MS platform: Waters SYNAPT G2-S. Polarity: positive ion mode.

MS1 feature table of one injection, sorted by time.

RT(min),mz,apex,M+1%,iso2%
11.89,1030.355,2.8e2,-,-
11.89,341.092,2.3e2,-,-
11.89,413.291,3.2e2,-,-
11.89,409.287,2.3e2,-,-
11.89,327.078,5.6e2,-,-
11.89,421.222,3.1e2,-,-
11.90,540.447,3.5e2,-,-
11.90,580.533,3.1e2,-,-
11.90,459.307,3.1e2,-,-
11.90,230.092,2.9e2,-,-
11.90,408.368,2.5e2,-,-
11.90,419.316,2.4e2,-,-
11.90,512.188,2.4e2,-,-
11.90,553.443,3.9e2,-,-
11.90,584.470,2.9e2,-,-
11.90,461.320,2.6e2,-,-
11.91,105.034,4.9e2,-,-
11.91,622.790,4.8e2,73,-
11.91,1007.350,4.5e2,-,-
11.91,496.419,4.2e2,-,-
11.91,635.284,3.4e2,-,-
11.91,1132.786,2.8e2,-,-
11.91,325.212,5.3e2,-,-
11.91,393.308,4.4e2,-,-
11.91,319.281,4.2e2,-,-
11.91,887.563,2.8e2,-,-
11.91,452.394,2.7e2,-,-
11.91,730.932,2.7e2,86,-
11.92,187.146,3.6e2,-,-
11.92,928.718,2.5e2,-,-
11.92,524.308,4.7e2,-,-
11.92,495.387,4.1e2,-,-
11.92,663.338,3.1e2,-,-
11.92,613.356,2.6e2,-,-
11.92,415.153,2.4e2,-,-
11.92,584.476,3.3e2,-,-
11.92,604.609,3.3e2,-,-
11.93,561.398,5.3e2,-,-
11.93,384.559,4.2e2,-,-
11.93,525.303,3.0e2,-,-
11.93,591.262,3.8e2,-,-
11.93,200.201,2.4e2,-,-
11.93,327.081,4.7e2,-,-
11.94,279.231,4.3e2,-,-
11.94,386.296,3.8e2,-,-
11.94,408.338,3.3e2,-,-
11.94,1024.629,3.1e2,71,-
11.94,663.330,3.0e2,-,-
11.94,457.319,3.0e2,-,-
11.94,937.580,3.9e2,-,-
11.94,792.672,3.7e2,-,-
11.94,445.222,3.2e2,-,-
11.94,620.314,2.4e2,-,-
11.95,171.150,3.8e2,-,-
11.95,562.401,2.9e2,-,-
11.95,285.334,2.6e2,-,-
11.95,345.246,2.6e2,-,-
11.95,557.445,5.6e2,-,-
11.95,385.067,4.3e2,-,-
11.95,577.519,3.5e2,-,-
11.95,321.239,3.3e2,-,-
11.95,445.294,3.3e2,-,-
11.95,98.985,3.0e2,-,-
11.95,603.537,2.8e2,-,-
11.96,366.282,3.8e2,-,-
11.96,577.309,3.5e2,-,-
11.96,790.562,4.4e2,-,-
11.96,515.350,3.3e2,-,-
11.96,408.341,3.3e2,-,-
11.96,360.363,3.1e2,-,-
11.96,769.126,2.7e2,-,-
11.96,929.706,2.6e2,-,-
11.96,938.574,2.4e2,-,-
11.97,531.262,4.2e2,-,-
11.97,601.470,3.3e2,-,-
11.97,425.318,3.2e2,-,-
11.97,761.469,3.0e2,-,-
11.98,282.279,2.7e2,-,-
11.98,577.376,2.5e2,-,-
11.98,369.242,2.5e2,-,-
11.98,518.695,5.6e2,-,-
11.98,297.241,3.1e2,-,-
11.98,551.290,2.4e2,-,-
11.98,730.933,2.4e2,-,-
11.99,301.287,4.7e2,-,-
11.99,325.214,4.6e2,-,-
11.99,1036.384,4.1e2,-,-
11.99,688.521,3.2e2,-,-
11.99,612.358,2.4e2,-,-
11.99,1020.353,4.7e2,-,-
11.99,805.483,4.0e2,-,-
11.99,605.422,3.9e2,-,-
11.99,791.573,3.2e2,-,-
11.99,927.721,2.9e2,-,-
11.99,401.262,2.7e2,-,-
11.99,433.331,2.7e2,-,-
11.99,299.159,5.6e2,-,-
11.99,1021.369,5.0e2,-,-
11.99,343.297,4.7e2,-,-
11.99,469.393,4.1e2,-,-
11.99,473.322,3.3e2,-,-
11.99,928.726,3.1e2,-,-
12.00,511.194,4.8e2,-,-
12.00,576.289,3.0e2,-,-
12.00,403.325,2.4e2,-,-
12.00,320.287,2.4e2,-,-
12.01,561.396,4.3e2,-,-
12.01,768.134,3.8e2,-,-
12.01,663.334,3.2e2,-,-
12.01,416.324,2.7e2,-,-
12.01,409.288,2.4e2,-,-
12.01,151.097,5.6e2,-,-
12.01,443.204,4.6e2,-,-
12.01,283.261,3.7e2,-,-
12.01,611.361,3.2e2,-,-
12.01,411.304,2.3e2,-,-
12.02,605.606,4.5e2,-,-
12.02,716.440,3.2e2,-,-
12.02,170.129,2.9e2,-,-
12.02,199.074,2.8e2,-,-
12.02,488.361,2.7e2,-,-
12.02,601.470,3.4e2,-,-
12.03,504.187,2.6e2,-,-
12.03,339.158,5.3e2,-,-
12.03,415.321,3.9e2,-,-
12.03,151.039,3.1e2,-,-
12.04,351.098,2.8e2,-,-
12.04,532.389,2.5e2,-,-
12.04,1006.359,4.7e2,-,-
12.04,623.298,4.2e2,-,-
12.04,379.306,4.1e2,-,-
12.04,1131.794,3.8e2,-,-
12.04,508.003,3.7e2,-,-
12.04,850.525,3.6e2,-,-
12.04,644.501,3.3e2,-,-
12.04,425.374,2.9e2,-,-
12.04,401.305,4.3e2,-,-
12.04,385.288,4.1e2,-,-
12.04,425.319,3.4e2,-,-
12.04,364.315,2.7e2,-,-
12.04,632.571,2.6e2,-,-
12.05,268.264,5.6e2,-,-
12.05,791.562,4.0e2,-,-
12.05,561.402,3.4e2,-,-
12.05,341.094,3.2e2,-,-
12.05,425.367,3.2e2,-,-
12.05,980.607,2.4e2,-,-
12.05,629.551,4.8e2,-,-
12.05,401.265,3.6e2,-,-
12.08,111.092,5.3e2,-,-
12.08,457.299,4.6e2,-,-
12.08,386.298,3.0e2,-,-
12.08,628.499,2.6e2,-,-
12.09,98.985,2.6e2,-,-
12.09,523.357,2.5e2,-,-
12.09,1056.363,4.8e2,-,-
12.09,496.422,2.9e2,-,-
12.09,489.319,2.6e2,-,-
12.09,504.182,4.2e2,-,-
12.09,467.373,2.9e2,-,-
12.09,405.261,2.4e2,-,-
12.10,258.280,5.1e2,-,-
12.10,527.391,3.2e2,-,-
12.10,493.389,2.3e2,-,-
12.10,91.055,3.8e2,-,-
12.10,366.139,3.4e2,-,-
12.10,561.398,3.2e2,-,-
12.10,417.335,2.9e2,-,-
12.10,473.325,2.9e2,-,-
12.10,540.452,2.4e2,-,-
12.11,1036.379,5.6e2,-,-
12.11,630.615,4.8e2,-,-
12.11,451.366,4.2e2,-,-
12.11,444.332,4.1e2,-,-
12.11,805.486,3.4e2,-,-
12.11,333.334,3.3e2,-,-
12.11,424.361,3.3e2,-,-
12.11,236.168,3.2e2,-,-
12.11,372.347,2.4e2,-,-
12.11,511.188,5.0e2,35,-
12.11,524.305,4.4e2,-,-
12.11,479.276,4.4e2,-,-
12.11,409.281,3.5e2,-,-
12.11,133.087,3.4e2,-,-
12.11,361.238,2.8e2,-,-
12.11,380.339,2.6e2,-,-
12.11,612.361,2.4e2,-,-
12.12,364.317,3.5e2,-,-
12.12,319.224,2.4e2,-,-
12.12,640.627,2.3e2,-,-
12.12,177.112,2.3e2,-,-
12.12,519.189,3.6e2,-,-
12.12,791.553,2.8e2,-,-
12.13,928.708,4.5e2,-,-
12.13,195.123,3.5e2,-,-
12.13,433.335,2.7e2,-,-
12.13,385.181,5.6e2,-,-
12.13,1056.371,5.2e2,-,-
12.13,403.320,3.6e2,-,-
12.13,767.654,3.5e2,-,-
